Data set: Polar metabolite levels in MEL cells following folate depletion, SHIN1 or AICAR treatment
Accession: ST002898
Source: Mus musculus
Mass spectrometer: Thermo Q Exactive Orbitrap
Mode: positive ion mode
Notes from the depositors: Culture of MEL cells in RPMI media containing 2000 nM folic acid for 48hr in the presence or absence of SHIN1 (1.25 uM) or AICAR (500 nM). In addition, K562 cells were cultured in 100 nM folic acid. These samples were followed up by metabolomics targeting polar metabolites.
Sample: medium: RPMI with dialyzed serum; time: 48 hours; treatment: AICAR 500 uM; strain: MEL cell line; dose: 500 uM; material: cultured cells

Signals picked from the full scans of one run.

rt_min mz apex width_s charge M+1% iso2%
1.98 377.233 3.3e5 9 - - -
1.98 193.159 3.2e5 7 - - -
1.98 802.627 2.8e5 6 - - -
1.98 625.519 2.6e5 6 - - -
1.99 297.217 2.3e6 12 1 20 -
2.01 161.045 1.5e6 10 - - -
2.01 113.060 1.4e6 9 - - -
2.01 189.039 1.3e6 9 - - -
2.01 73.028 1.1e6 7 - - -
2.01 105.055 8.8e5 7 - - -
2.01 255.159 8.2e5 6 - - -
2.01 330.337 7.4e5 13 - - -
2.01 608.386 7.3e5 10 - - -
2.01 284.222 7.0e5 10 - - -
2.01 87.044 6.9e5 9 - - -
2.01 214.180 6.6e5 12 - - -
2.01 480.309 5.9e5 8 - - -
2.01 263.149 4.9e5 7 - - -
2.01 256.045 4.5e5 7 - - -
2.01 422.110 4.4e5 7 - - -
2.01 200.165 3.8e5 7 - - -
2.01 652.412 3.7e5 10 - - -
2.01 540.331 3.1e5 4 - - -
2.01 295.211 3.0e5 7 - - -
2.01 740.557 3.0e5 7 - - -
2.01 399.358 3.0e5 9 - - -
2.01 312.237 3.0e5 10 - - -
2.01 401.262 2.8e5 10 - - -
2.01 244.082 2.8e5 6 - - -
2.01 270.206 2.6e5 7 - - -
2.01 261.072 3.6e5 4 - - -
2.01 508.341 2.8e5 16 - - -
2.01 328.321 2.8e5 12 - - -
2.03 265.155 2.3e6 9 1 16 -
2.03 494.325 1.7e6 14 1 35 -
2.03 324.228 9.8e5 12 - - -
2.03 196.061 9.0e5 29 - - -
2.03 564.359 8.0e5 12 - - -
2.03 217.107 7.0e5 7 - - -
2.03 219.123 6.9e5 6 - - -
2.03 510.356 6.3e5 16 - - -
2.03 207.159 5.5e5 7 - - -
2.03 517.331 4.9e5 10 - - -
2.03 264.071 4.4e5 7 - - -
2.03 171.029 4.4e5 9 - - -
2.03 518.321 3.9e5 16 1 21 -
2.03 266.123 3.5e5 9 - - -
2.03 364.124 2.6e5 10 - - -
2.06 251.185 2.0e6 9 1 16 -
2.06 186.076 1.8e6 9 - - -
2.06 163.133 1.6e6 9 - - -
2.06 225.087 1.2e6 10 - - -
2.06 648.380 7.7e5 10 - - -
2.06 211.097 7.4e5 9 - - -
2.06 604.354 7.3e5 10 - - -
2.06 816.642 6.5e5 58 - - -
2.06 510.392 5.7e5 18 - - -
2.06 454.293 4.9e5 12 - - -
2.06 362.108 4.4e5 17 - - -
2.06 258.170 4.3e5 9 - - -
2.06 164.107 4.3e5 6 - - -
2.06 169.086 4.3e5 10 - - -
2.06 178.061 3.8e5 6 - - -
2.06 330.191 3.1e5 7 - - -
2.06 324.092 3.1e5 7 - - -
2.06 313.212 3.1e5 10 1 19 -
2.06 267.171 3.0e5 13 - - -
2.06 329.316 2.6e5 9 - - -
2.06 328.197 2.5e5 6 - - -
2.08 128.034 1.7e6 9 - - -
2.08 284.088 1.3e6 11 - - -
2.08 790.622 9.1e5 30 - - -
2.08 176.071 8.8e5 7 - - -
2.08 371.327 8.3e5 7 1 27 -
2.08 82.956 7.1e5 17 - - -
2.08 318.082 7.1e5 10 - - -
2.08 480.345 5.6e5 16 1 39 -
2.08 220.133 5.5e5 7 - - -
2.08 692.407 5.1e5 10 - - -
2.08 157.061 4.4e5 6 - - -
2.08 190.108 3.6e5 16 - - -
2.08 203.055 3.6e5 6 - - -
2.08 453.137 2.8e5 7 - - -
2.08 464.283 2.7e5 10 1 43 -
2.08 251.139 2.7e5 3 - - -
2.08 295.165 2.6e5 7 - - -
2.08 339.171 2.4e5 7 - - -
2.08 520.335 1.3e6 10 1 21 -
2.08 286.103 1.1e6 10 - - -
2.08 269.077 4.8e5 22 - - -
2.10 292.103 1.9e6 9 - - -
2.10 476.307 1.7e6 8 1 23 -
2.10 482.361 1.7e6 16 1 30 -
2.10 721.593 1.6e6 62 - - -
2.10 468.309 1.5e6 13 1 29 -
2.10 319.144 1.3e6 13 1 25 -
2.10 267.061 1.0e6 7 - - -
2.10 216.196 1.0e6 9 - - -
2.10 337.154 9.3e5 12 - - -
2.10 223.181 8.8e5 10 - - -
